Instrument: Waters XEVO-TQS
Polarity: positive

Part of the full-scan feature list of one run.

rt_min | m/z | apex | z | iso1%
2.50 | 285.325 | 2.6e6 | - | -
2.53 | 188.824 | 3.3e6 | - | -
2.57 | 267.460 | 3.9e6 | - | -
2.60 | 222.187 | 7.7e6 | - | -
2.60 | 180.179 | 6.2e6 | - | -
2.60 | 55.552 | 4.3e6 | - | -
2.60 | 199.582 | 3.7e6 | - | -
2.60 | 110.695 | 3.1e6 | - | -
2.60 | 198.557 | 3.0e6 | - | -
2.60 | 199.518 | 2.9e6 | - | -
2.60 | 149.632 | 2.9e6 | - | -
2.60 | 194.075 | 2.1e6 | - | -
2.63 | 178.770 | 4.6e7 | - | -
2.63 | 178.642 | 4.1e7 | - | -
2.63 | 59.139 | 4.1e7 | - | -
2.63 | 179.410 | 3.6e7 | - | -
2.63 | 58.755 | 3.2e7 | - | -
2.63 | 59.587 | 2.0e7 | - | -
2.63 | 179.538 | 1.8e7 | - | -
2.63 | 181.523 | 1.2e7 | - | -
2.63 | 179.602 | 1.2e7 | - | -
2.63 | 181.587 | 1.1e7 | - | -
2.63 | 181.972 | 9.7e6 | - | -
2.63 | 182.100 | 9.0e6 | - | -
2.63 | 181.844 | 7.8e6 | - | -
2.63 | 182.292 | 7.8e6 | - | -
2.63 | 58.434 | 7.8e6 | - | -
2.63 | 182.356 | 7.4e6 | - | -
2.63 | 182.420 | 7.2e6 | - | -
2.63 | 182.036 | 7.1e6 | - | -
2.63 | 180.243 | 6.8e6 | - | -
2.63 | 56.321 | 6.4e6 | - | -
2.63 | 181.780 | 6.2e6 | - | -
2.63 | 182.612 | 6.1e6 | - | -
2.63 | 181.908 | 5.9e6 | - | -
2.63 | 182.484 | 5.7e6 | - | -
2.63 | 222.251 | 5.3e6 | - | -
2.63 | 181.651 | 5.1e6 | - | -
2.63 | 285.069 | 4.5e6 | - | -
2.63 | 56.385 | 4.5e6 | - | -
2.63 | 221.867 | 4.2e6 | - | -
2.63 | 58.370 | 4.1e6 | - | -
2.63 | 221.995 | 4.0e6 | - | -
2.63 | 83.028 | 3.9e6 | - | -
2.63 | 268.484 | 3.8e6 | - | -
2.63 | 60.612 | 3.7e6 | - | -
2.63 | 336.807 | 3.5e6 | - | -
2.63 | 221.739 | 3.4e6 | - | -
2.63 | 164.489 | 3.2e6 | - | -
2.63 | 280.075 | 3.1e6 | - | -
2.63 | 337.511 | 3.0e6 | - | -
2.63 | 158.149 | 2.6e6 | - | -
2.63 | 129.139 | 2.6e6 | - | -
2.63 | 164.553 | 2.5e6 | - | -
2.63 | 82.772 | 2.4e6 | - | -
2.63 | 336.679 | 2.2e6 | - | -
2.63 | 130.292 | 2.2e6 | - | -
2.63 | 188.247 | 2.2e6 | - | -
2.63 | 237.876 | 2.1e6 | - | -
2.67 | 59.011 | 3.8e7 | - | -
2.67 | 58.819 | 3.4e7 | - | -
2.67 | 59.203 | 3.4e7 | - | -
2.67 | 59.331 | 3.2e7 | - | -
2.67 | 58.691 | 3.1e7 | - | -
2.67 | 60.164 | 3.0e7 | - | -
2.67 | 59.779 | 2.6e7 | - | -
2.67 | 59.651 | 2.2e7 | - | -
2.67 | 59.395 | 1.9e7 | - | -
2.67 | 145.469 | 1.9e7 | - | -
2.67 | 55.873 | 9.1e6 | - | -
2.67 | 60.420 | 8.6e6 | - | -
2.67 | 144.316 | 8.4e6 | - | -
2.67 | 56.129 | 8.1e6 | - | -
2.67 | 182.228 | 7.7e6 | - | -
2.67 | 182.164 | 6.7e6 | - | -
2.67 | 181.716 | 6.0e6 | - | -
2.67 | 234.290 | 5.3e6 | - | -
2.67 | 161.415 | 4.5e6 | - | -
2.67 | 60.676 | 4.1e6 | - | -
2.67 | 60.932 | 4.0e6 | - | -
2.67 | 144.124 | 3.0e6 | - | -
2.67 | 73.805 | 2.9e6 | - | -
2.67 | 197.213 | 2.8e6 | - | -
2.67 | 158.085 | 2.8e6 | - | -
2.67 | 61.253 | 2.8e6 | - | -
2.67 | 83.156 | 2.7e6 | - | -
2.67 | 171.533 | 2.6e6 | - | -
2.67 | 270.469 | 2.5e6 | - | -
2.67 | 83.348 | 2.5e6 | - | -
2.70 | 179.154 | 5.3e7 | - | -
2.70 | 178.962 | 5.3e7 | - | -
2.70 | 180.819 | 3.6e7 | - | -
2.70 | 58.883 | 3.5e7 | - | -
2.70 | 59.075 | 3.4e7 | - | -
2.70 | 59.267 | 3.2e7 | - | -
2.70 | 180.691 | 3.0e7 | - | -
2.70 | 179.474 | 2.9e7 | - | -
2.70 | 59.844 | 2.8e7 | - | -
2.70 | 60.100 | 2.8e7 | - | -
2.70 | 58.627 | 2.7e7 | - | -
2.70 | 59.972 | 2.6e7 | - | -
2.70 | 59.908 | 2.6e7 | - | -
2.70 | 59.715 | 2.5e7 | - | -
2.70 | 181.459 | 2.4e7 | - | -
2.70 | 60.292 | 2.3e7 | - | -
2.70 | 60.356 | 1.9e7 | - | -
2.70 | 59.523 | 1.3e7 | - | -
2.70 | 58.499 | 1.3e7 | - | -
2.70 | 59.459 | 1.2e7 | - | -
2.70 | 147.454 | 9.7e6 | - | -
2.70 | 56.001 | 8.7e6 | - | -
2.70 | 55.745 | 8.6e6 | - | -
2.70 | 145.533 | 8.3e6 | - | -
2.70 | 55.937 | 8.1e6 | - | -
2.70 | 55.809 | 8.0e6 | - | -
2.70 | 56.193 | 7.7e6 | - | -
2.70 | 56.257 | 6.6e6 | - | -
2.70 | 178.386 | 6.5e6 | - | -
2.70 | 180.371 | 6.1e6 | - | -
2.70 | 61.060 | 5.4e6 | - | -
2.70 | 222.123 | 5.2e6 | - | -
2.70 | 144.252 | 5.2e6 | - | -
2.70 | 58.306 | 4.3e6 | - | -
2.70 | 55.488 | 4.0e6 | - | -
2.70 | 147.519 | 4.0e6 | - | -
2.70 | 61.124 | 3.8e6 | - | -
2.70 | 222.059 | 3.6e6 | - | -
2.70 | 221.675 | 3.2e6 | - | -
2.70 | 285.389 | 3.0e6 | - | -
2.70 | 173.775 | 2.5e6 | - | -
2.70 | 251.131 | 2.5e6 | - | -
2.70 | 147.967 | 2.1e6 | - | -
2.70 | 238.004 | 2.1e6 | - | -
2.74 | 182.548 | 6.8e6 | - | -
2.74 | 142.651 | 4.0e6 | - | -
2.74 | 74.062 | 3.8e6 | - | -
2.74 | 270.405 | 3.6e6 | - | -
2.74 | 138.617 | 3.4e6 | - | -
2.74 | 149.760 | 3.3e6 | - | -
2.74 | 285.133 | 3.2e6 | - | -
2.74 | 129.267 | 2.9e6 | - | -
2.74 | 253.180 | 2.1e6 | - | -
2.74 | 337.639 | 2.0e6 | - | -
2.80 | 139.577 | 8.0e6 | - | -
2.80 | 278.538 | 4.4e6 | - | -
2.80 | 200.158 | 4.2e6 | - | -
2.84 | 140.090 | 8.4e6 | - | -
2.84 | 140.282 | 6.5e6 | - | -
2.84 | 140.410 | 3.7e6 | - | -
2.84 | 235.378 | 2.3e6 | - | -
2.87 | 140.154 | 7.8e6 | - | -
2.87 | 139.770 | 7.5e6 | - | -
2.87 | 140.218 | 7.4e6 | - | -
2.87 | 140.346 | 5.0e6 | - | -
2.91 | 187.991 | 2.7e6 | - | -
2.91 | 118.060 | 2.6e6 | - | -
2.91 | 279.946 | 2.3e6 | - | -
2.94 | 142.780 | 4.1e6 | - | -
2.94 | 337.255 | 4.0e6 | - | -
2.94 | 199.902 | 2.3e6 | - | -
2.97 | 145.533 | 8.3e6 | - | -
2.97 | 60.420 | 6.6e6 | - | -
2.97 | 178.193 | 4.7e6 | - | -
2.97 | 221.675 | 3.3e6 | - | -
2.97 | 188.375 | 2.9e6 | - | -
2.97 | 189.528 | 2.8e6 | - | -
2.97 | 130.227 | 2.5e6 | - | -
2.97 | 234.418 | 2.4e6 | - | -
2.97 | 285.325 | 2.3e6 | - | -
2.97 | 279.818 | 2.3e6 | - | -
2.97 | 147.711 | 2.2e6 | - | -
2.97 | 143.548 | 2.1e6 | - | -
3.01 | 59.075 | 4.0e7 | - | -
3.01 | 58.883 | 3.8e7 | - | -
3.01 | 58.947 | 3.6e7 | - | -
3.01 | 59.139 | 3.4e7 | - | -
3.01 | 59.203 | 3.2e7 | - | -
3.01 | 58.755 | 3.1e7 | - | -
3.01 | 59.267 | 3.1e7 | - | -
3.01 | 60.036 | 2.8e7 | - | -
3.01 | 60.100 | 2.8e7 | - | -
3.01 | 59.972 | 2.7e7 | - | -
3.01 | 59.779 | 2.5e7 | - | -
3.01 | 58.627 | 2.4e7 | - | -
3.01 | 60.228 | 2.3e7 | - | -
3.01 | 60.292 | 2.1e7 | - | -
3.01 | 59.587 | 2.0e7 | - | -
3.01 | 60.356 | 1.8e7 | - | -
3.01 | 58.499 | 1.5e7 | - | -
3.01 | 147.390 | 1.4e7 | - | -
3.01 | 59.459 | 1.1e7 | - | -
3.01 | 58.434 | 8.1e6 | - | -
3.01 | 55.937 | 8.0e6 | - | -
3.01 | 56.129 | 7.7e6 | - | -
3.01 | 55.809 | 7.7e6 | - | -
3.01 | 55.681 | 6.8e6 | - | -
3.01 | 55.616 | 5.6e6 | - | -
3.01 | 199.390 | 5.2e6 | - | -
3.01 | 164.297 | 5.1e6 | - | -
3.01 | 222.187 | 4.6e6 | - | -
3.01 | 83.092 | 4.6e6 | - | -
3.01 | 222.315 | 4.5e6 | - | -
3.01 | 221.931 | 4.2e6 | - | -
3.01 | 221.995 | 3.9e6 | - | -
3.01 | 60.804 | 3.8e6 | - | -
3.01 | 189.208 | 3.7e6 | - | -
3.01 | 150.400 | 3.6e6 | - | -
3.01 | 138.681 | 3.5e6 | - | -
3.01 | 197.277 | 3.1e6 | - | -
3.01 | 128.819 | 3.0e6 | - | -
3.01 | 157.701 | 2.7e6 | - | -
3.01 | 170.957 | 2.5e6 | - | -
3.01 | 188.824 | 2.4e6 | - | -
3.01 | 187.927 | 2.4e6 | - | -
3.01 | 197.149 | 2.3e6 | - | -
3.01 | 74.254 | 2.3e6 | - | -
3.01 | 173.775 | 2.1e6 | - | -
3.04 | 59.908 | 2.9e7 | - | -
3.04 | 58.563 | 2.3e7 | - | -
3.04 | 59.395 | 2.2e7 | - | -
3.04 | 145.469 | 1.8e7 | - | -
3.04 | 181.587 | 8.6e6 | - | -
3.04 | 56.065 | 8.3e6 | - | -
3.04 | 58.370 | 6.6e6 | - | -
3.04 | 56.321 | 5.9e6 | - | -
3.04 | 60.996 | 5.7e6 | - | -
3.04 | 55.552 | 5.4e6 | - | -
3.04 | 60.740 | 4.4e6 | - | -
3.04 | 279.690 | 4.3e6 | - | -
3.04 | 83.028 | 4.1e6 | - | -
3.04 | 221.803 | 3.8e6 | - | -
3.04 | 337.575 | 3.8e6 | - | -
3.04 | 61.124 | 3.7e6 | - | -
3.04 | 268.484 | 3.6e6 | - | -
3.04 | 184.469 | 3.5e6 | - | -
3.04 | 337.447 | 3.4e6 | - | -
3.04 | 55.488 | 3.3e6 | - | -
3.04 | 83.220 | 3.3e6 | - | -
3.04 | 60.676 | 3.2e6 | - | -
3.04 | 222.379 | 3.2e6 | - | -
3.04 | 199.518 | 3.0e6 | - | -
3.04 | 188.183 | 2.9e6 | - | -
3.04 | 129.331 | 2.7e6 | - | -
3.04 | 196.828 | 2.6e6 | - | -
3.04 | 188.119 | 2.4e6 | - | -
3.04 | 128.883 | 2.4e6 | - | -
3.04 | 138.553 | 2.2e6 | - | -
3.04 | 148.031 | 2.2e6 | - | -
3.04 | 157.573 | 2.1e6 | - | -
3.08 | 58.819 | 3.4e7 | - | -
3.08 | 59.331 | 3.0e7 | - | -
3.08 | 58.691 | 2.9e7 | - | -
3.08 | 59.715 | 2.5e7 | - | -
3.08 | 60.164 | 2.5e7 | - | -
3.08 | 145.405 | 2.5e7 | - | -
3.08 | 59.523 | 1.6e7 | - | -
3.08 | 56.001 | 8.6e6 | - | -
3.08 | 56.193 | 8.0e6 | - | -
3.08 | 56.257 | 7.9e6 | - | -
3.08 | 144.316 | 7.4e6 | - | -
3.08 | 144.252 | 5.9e6 | - | -
3.08 | 222.123 | 5.0e6 | - | -
3.08 | 221.867 | 4.6e6 | - | -
3.08 | 58.306 | 4.5e6 | - | -
3.08 | 222.443 | 4.3e6 | - | -
3.08 | 222.059 | 4.2e6 | - | -
3.08 | 336.871 | 3.9e6 | - | -
3.08 | 144.060 | 3.9e6 | - | -
3.08 | 144.124 | 3.4e6 | - | -
3.08 | 144.188 | 3.2e6 | - | -
3.08 | 82.964 | 3.1e6 | - | -
3.08 | 197.085 | 3.0e6 | - | -
3.08 | 83.284 | 2.9e6 | - | -
3.08 | 128.947 | 2.7e6 | - | -
3.11 | 128.626 | 3.2e6 | - | -
3.11 | 158.213 | 3.1e6 | - | -
3.11 | 178.065 | 2.9e6 | - | -
3.14 | 189.336 | 3.1e6 | - | -
3.14 | 233.393 | 2.9e6 | - | -
3.18 | 139.898 | 1.1e7 | - | -
3.18 | 140.154 | 1.1e7 | - | -
3.18 | 139.706 | 8.3e6 | - | -
3.18 | 140.218 | 8.3e6 | - | -
3.18 | 140.090 | 7.8e6 | - | -
3.18 | 140.346 | 3.7e6 | - | -
3.18 | 157.957 | 2.9e6 | - | -
3.18 | 235.378 | 2.3e6 | - | -
3.18 | 280.331 | 2.1e6 | - | -
3.18 | 200.094 | 2.0e6 | - | -
3.18 | 158.085 | 1.9e6 | - | -
3.21 | 180.499 | 1.6e7 | - | -
3.21 | 139.962 | 9.5e6 | - | -
3.21 | 139.770 | 8.8e6 | - | -
3.21 | 139.834 | 8.2e6 | - | -
3.21 | 139.577 | 7.7e6 | - | -
3.25 | 225.837 | 2.8e6 | - | -
3.25 | 183.765 | 2.7e6 | - | -
3.25 | 269.445 | 2.5e6 | - | -
3.28 | 280.075 | 2.3e6 | - | -
3.31 | 226.093 | 5.5e6 | - | -
3.31 | 226.349 | 4.6e6 | - | -
3.31 | 226.542 | 4.3e6 | - | -
3.31 | 226.157 | 4.3e6 | - | -
3.31 | 226.413 | 4.1e6 | - | -
3.31 | 226.221 | 4.0e6 | - | -
3.31 | 226.285 | 3.8e6 | - | -
3.31 | 225.965 | 3.7e6 | - | -
3.31 | 226.606 | 3.5e6 | - | -
3.31 | 226.029 | 3.4e6 | - | -
3.31 | 337.383 | 3.3e6 | - | -
3.31 | 337.191 | 3.3e6 | - | -
3.31 | 111.463 | 3.0e6 | - | -
3.31 | 188.888 | 2.9e6 | - | -
3.31 | 198.557 | 2.6e6 | - | -
3.35 | 181.075 | 3.7e7 | - | -
3.35 | 180.627 | 2.5e7 | - | -
3.35 | 60.292 | 2.2e7 | - | -
3.35 | 60.356 | 1.8e7 | - | -
3.35 | 179.538 | 1.7e7 | - | -
3.35 | 144.316 | 8.9e6 | - | -
3.35 | 222.123 | 5.2e6 | - | -
3.35 | 221.995 | 5.1e6 | - | -
3.35 | 221.867 | 4.5e6 | - | -
3.35 | 226.477 | 4.1e6 | - | -
3.35 | 222.187 | 4.0e6 | - | -
3.35 | 270.469 | 3.6e6 | - | -
3.35 | 279.882 | 3.5e6 | - | -
3.35 | 453.787 | 3.3e6 | - | -
3.35 | 453.723 | 3.1e6 | - | -
3.35 | 184.597 | 2.4e6 | - | -
3.35 | 157.701 | 2.3e6 | - | -
3.38 | 59.075 | 3.9e7 | - | -
3.38 | 59.011 | 3.8e7 | - | -
3.38 | 58.883 | 3.8e7 | - | -
3.38 | 58.947 | 3.8e7 | - | -
3.38 | 59.203 | 3.4e7 | - | -
3.38 | 58.755 | 3.3e7 | - | -
3.38 | 58.691 | 3.1e7 | - | -
3.38 | 59.972 | 2.8e7 | - | -
3.38 | 59.844 | 2.7e7 | - | -
3.38 | 60.100 | 2.7e7 | - | -
3.38 | 59.908 | 2.6e7 | - | -
3.38 | 58.627 | 2.6e7 | - | -
3.38 | 58.563 | 2.1e7 | - | -
3.38 | 59.587 | 1.9e7 | - | -
3.38 | 58.499 | 1.6e7 | - | -
3.38 | 181.523 | 1.3e7 | - | -
3.38 | 179.602 | 1.1e7 | - | -
3.38 | 55.937 | 7.2e6 | - | -
3.38 | 56.257 | 7.0e6 | - | -
3.38 | 163.849 | 6.1e6 | - | -
3.38 | 180.307 | 6.1e6 | - | -
3.38 | 55.552 | 4.8e6 | - | -
3.38 | 222.315 | 4.6e6 | - | -
3.38 | 240.373 | 4.5e6 | - | -
3.38 | 222.251 | 4.4e6 | - | -
3.38 | 125.168 | 3.3e6 | - | -
3.38 | 128.947 | 3.0e6 | - | -
3.38 | 60.804 | 3.0e6 | - | -
3.38 | 128.562 | 3.0e6 | - | -
3.38 | 158.277 | 2.8e6 | - | -
3.38 | 171.213 | 2.3e6 | - | -
3.42 | 58.819 | 3.8e7 | - | -
3.42 | 59.267 | 3.1e7 | - | -
3.42 | 60.228 | 2.6e7 | - | -
3.42 | 59.651 | 2.0e7 | - | -
3.42 | 59.459 | 1.4e7 | - | -
3.42 | 59.523 | 1.3e7 | - | -
3.42 | 56.129 | 8.1e6 | - | -
3.42 | 55.809 | 7.9e6 | - | -
3.42 | 56.001 | 7.9e6 | - | -
3.42 | 55.873 | 7.6e6 | - | -
3.42 | 56.193 | 7.5e6 | - | -
3.42 | 173.583 | 6.3e6 | - | -
3.42 | 179.922 | 5.2e6 | - | -
3.42 | 58.370 | 5.2e6 | - | -
3.42 | 147.519 | 4.9e6 | - | -
3.42 | 221.803 | 4.7e6 | - | -
3.42 | 56.385 | 4.5e6 | - | -
3.42 | 270.405 | 4.4e6 | - | -
3.42 | 60.548 | 4.1e6 | - | -
3.42 | 221.739 | 3.8e6 | - | -
3.42 | 337.063 | 3.8e6 | - | -
3.42 | 144.188 | 3.7e6 | - | -
3.42 | 61.188 | 3.7e6 | - | -
3.42 | 157.893 | 3.7e6 | - | -
3.42 | 55.488 | 3.5e6 | - | -
3.42 | 83.092 | 3.3e6 | - | -
3.42 | 188.952 | 3.3e6 | - | -
3.42 | 157.829 | 3.1e6 | - | -
3.42 | 221.675 | 3.0e6 | - | -
3.42 | 189.464 | 3.0e6 | - | -
3.42 | 111.399 | 3.0e6 | - | -
3.42 | 157.765 | 2.9e6 | - | -
3.42 | 161.351 | 2.7e6 | - | -
3.42 | 280.203 | 2.5e6 | - | -
3.42 | 143.932 | 2.3e6 | - | -
3.42 | 128.883 | 2.3e6 | - | -
3.42 | 197.149 | 2.2e6 | - | -
3.42 | 73.998 | 2.1e6 | - | -
